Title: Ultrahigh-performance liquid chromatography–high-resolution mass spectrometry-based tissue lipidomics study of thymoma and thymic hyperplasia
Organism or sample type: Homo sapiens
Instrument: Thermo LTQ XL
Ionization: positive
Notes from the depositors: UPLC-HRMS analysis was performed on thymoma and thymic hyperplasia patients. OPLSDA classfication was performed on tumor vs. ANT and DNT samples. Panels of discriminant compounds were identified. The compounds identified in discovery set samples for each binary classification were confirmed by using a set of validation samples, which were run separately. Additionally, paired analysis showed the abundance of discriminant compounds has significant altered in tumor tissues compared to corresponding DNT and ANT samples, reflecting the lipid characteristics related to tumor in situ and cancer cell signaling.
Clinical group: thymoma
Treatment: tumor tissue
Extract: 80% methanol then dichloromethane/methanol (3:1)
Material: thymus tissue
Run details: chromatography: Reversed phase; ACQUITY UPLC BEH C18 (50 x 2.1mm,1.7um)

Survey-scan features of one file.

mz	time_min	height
132.101	0.24	6.2e4
174.160	0.28	7.8e4
384.347	0.46	4.9e4
158.959	0.51	3.0e4
146.117	0.52	8.6e4
488.869	0.52	8.0e4
344.227	0.52	5.3e4
388.252	0.52	4.7e4
286.907	0.52	4.3e4
194.138	0.52	3.9e4
276.878	0.52	3.8e4
203.149	0.52	3.8e4
432.277	0.52	3.6e4
138.906	0.52	3.5e4
525.284	0.52	3.1e4
511.269	0.52	2.7e4
229.154	0.52	2.5e4
327.014	0.52	2.5e4
476.303	0.52	2.3e4
155.054	0.52	2.3e4
379.198	0.52	2.3e4
410.859	0.52	2.1e4
534.346	0.52	1.8e4
446.293	0.52	1.5e4
160.133	0.54	1.1e5
566.886	0.54	1.0e5
409.181	0.54	9.8e4
305.960	0.54	8.8e4
354.893	0.54	8.7e4
158.966	0.54	7.7e4
423.217	0.54	7.3e4
379.192	0.54	6.9e4
196.867	0.54	6.5e4
504.843	0.54	6.3e4
159.967	0.54	6.2e4
498.898	0.54	6.0e4
370.867	0.54	6.0e4
335.166	0.54	5.7e4
624.843	0.54	5.4e4
121.974	0.54	5.4e4
481.260	0.54	5.3e4
158.967	0.54	4.8e4
497.234	0.54	4.6e4
467.243	0.54	4.6e4
556.856	0.54	3.0e4
441.933	0.54	2.9e4
546.827	0.54	2.9e4
423.224	0.54	2.7e4
453.213	0.54	2.7e4
490.866	0.54	2.6e4
384.843	0.54	2.6e4
420.882	0.54	2.5e4
239.225	0.54	2.3e4
291.140	0.54	2.2e4
415.173	0.54	2.2e4
241.154	0.54	2.1e4
682.802	0.54	2.1e4
583.326	0.54	2.0e4
562.801	0.54	1.9e4
555.274	0.54	1.9e4
506.841	0.54	1.8e4
457.906	0.54	1.8e4
572.830	0.54	1.8e4
291.069	0.54	1.6e4
476.310	0.54	1.5e4
494.814	0.54	1.3e4
415.166	0.55	1.1e5
582.859	0.55	6.1e4
453.207	0.55	5.7e4
232.154	0.55	4.8e4
322.191	0.55	4.7e4
514.871	0.55	4.3e4
326.886	0.55	4.3e4
274.881	0.55	4.1e4
182.081	0.55	3.7e4
640.817	0.55	3.6e4
218.919	0.55	3.6e4
289.161	0.55	3.6e4
321.933	0.55	3.6e4
234.893	0.55	3.6e4
275.146	0.55	3.4e4
231.119	0.55	3.1e4
290.855	0.55	3.1e4
436.856	0.55	3.0e4
154.058	0.55	2.7e4
412.851	0.55	2.6e4
634.872	0.55	2.5e4
467.222	0.55	2.5e4
300.201	0.55	2.4e4
541.259	0.55	2.4e4
246.170	0.55	2.2e4
564.799	0.55	2.1e4
331.273	0.55	2.1e4
423.197	0.55	2.1e4
124.086	0.55	2.1e4
520.330	0.55	2.0e4
357.136	0.55	1.9e4
578.371	0.55	1.8e4
718.833	0.55	1.8e4
426.827	0.55	1.6e4
